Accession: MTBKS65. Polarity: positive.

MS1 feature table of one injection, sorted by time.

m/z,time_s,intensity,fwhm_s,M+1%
378.018,2372,6.8e3,26,-
143.117,2374,7.2e3,26,-
1104.706,2376,1.2e4,18,-
405.201,2376,9.4e3,24,-
188.017,2380,2.4e4,33,-
540.622,2380,7.9e3,67,-
378.019,2380,5.6e3,13,-
405.447,2382,1.0e4,56,-
778.559,2382,8.5e3,45,-
611.277,2382,6.9e3,15,-
253.086,2384,3.8e4,25,-
189.015,2384,1.7e4,9,-
304.646,2384,1.2e4,18,-
779.526,2384,1.0e4,13,-
188.019,2385,2.3e4,38,-
308.000,2385,2.1e4,15,-
545.943,2385,1.6e4,47,-
189.018,2385,1.4e4,37,-
1124.723,2385,1.3e4,7,-
608.267,2385,1.0e4,37,-
811.903,2385,8.9e3,27,-
625.275,2387,2.2e4,94,-
338.341,2389,3.0e4,18,-
117.589,2389,1.4e4,37,-
235.173,2391,9.5e3,94,-
383.367,2393,1.5e4,51,-
304.636,2393,1.3e4,25,-
1101.762,2393,8.1e3,11,-
381.035,2395,3.7e4,16,-
308.000,2395,2.7e4,7,-
1118.792,2395,7.7e3,35,-
611.263,2395,6.2e3,14,-
495.114,2396,1.4e4,41,-
1125.613,2396,1.0e4,27,-
188.021,2396,1.0e4,28,-
189.015,2400,1.5e4,23,-
728.366,2400,1.5e4,27,-
810.955,2400,8.9e3,54,-
309.997,2401,2.0e4,58,-
1495.734,2401,1.5e4,106,-
